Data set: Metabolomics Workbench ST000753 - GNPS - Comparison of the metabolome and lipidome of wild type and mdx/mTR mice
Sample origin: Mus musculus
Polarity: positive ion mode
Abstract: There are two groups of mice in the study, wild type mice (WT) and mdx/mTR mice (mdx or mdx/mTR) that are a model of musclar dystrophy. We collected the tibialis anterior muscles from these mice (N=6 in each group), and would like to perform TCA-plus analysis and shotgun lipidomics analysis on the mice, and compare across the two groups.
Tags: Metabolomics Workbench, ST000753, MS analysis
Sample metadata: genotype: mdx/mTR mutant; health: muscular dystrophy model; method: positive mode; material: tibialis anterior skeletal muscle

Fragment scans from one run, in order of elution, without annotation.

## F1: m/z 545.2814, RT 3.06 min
183.0408	13
229.0024	30
379.1079	11
435.1718	100
545.2834	60

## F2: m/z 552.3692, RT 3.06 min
119.0857	27
184.0719	43
415.2575	5
476.2227	19
534.3867	4
535.3476	100

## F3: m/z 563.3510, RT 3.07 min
119.0877	1
155.0249	1
285.1687	10
363.1807	1
367.2875	1
387.3148	1
388.3113	1
481.2088	1
481.2314	1
500.3652	1
503.2059	4
503.2376	1
503.2920	1
545.4330	1
546.2748	1
546.3033	1
546.3549	2
561.5641	2
563.3490	100

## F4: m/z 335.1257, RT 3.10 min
59.0630	1
95.0835	1
149.0198	7
161.0905	1
256.9714	2
317.2836	2
335.1233	100

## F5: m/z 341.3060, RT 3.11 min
59.0623	39
85.0669	7
91.0534	7
95.0882	9
97.0981	5
123.0794	5
152.0627	18
165.0706	18
177.1653	5
179.1396	4
191.1819	6
195.1024	5
209.0778	6
211.0991	5
214.9595	10
228.0952	11
229.0396	25
247.0621	11
265.0635	12
273.2585	7
296.2944	7
299.2390	6
301.1451	20
311.3022	6
323.2304	100
323.2916	5
323.3296	13
324.2973	7

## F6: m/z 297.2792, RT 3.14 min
121.0275	5
149.0226	95
150.0248	100
205.0831	6
206.0905	22
261.2569	6
280.1620	40
297.2814	21

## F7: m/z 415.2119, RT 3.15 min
59.0591	3
89.1160	4
119.0851	46
133.0617	3
295.1232	12
295.1899	5
303.1421	4
320.3055	6
348.2936	11
348.3058	3
348.3225	4
355.1133	6
366.2950	7
366.3032	9
366.3185	13
380.3213	7
380.3358	11
397.3569	9
398.3242	41
398.3456	10
415.2102	100

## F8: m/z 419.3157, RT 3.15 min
57.0719	3
59.0632	2
71.0846	2
127.1438	1
149.0232	11
275.1692	4
307.1028	2
309.2076	15
383.2520	8
401.3637	4
402.2719	2
402.3795	2
419.3215	100

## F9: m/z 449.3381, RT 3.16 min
59.0619	32
104.9918	7
307.2437	6
315.2243	5
367.2820	71
389.2573	24
389.3331	5
449.3407	100

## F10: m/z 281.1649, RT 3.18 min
149.0230	53
150.0260	82
151.0274	100
205.0889	4
206.0927	10
207.0928	20
281.1674	29

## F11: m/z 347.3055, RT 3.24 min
59.0622	14
67.0569	8
98.9890	14
119.0883	8
123.1183	16
174.1245	13
255.2548	17
262.2607	15
269.9621	20
287.0027	16
305.2490	17
306.2831	8
312.3074	17
329.2993	100
330.0120	13
330.0883	9

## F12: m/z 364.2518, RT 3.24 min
254.2533	4
255.2602	5
323.2251	100
327.2887	5
328.2924	4
329.2947	44
341.2391	4
347.3058	27
364.2538	10
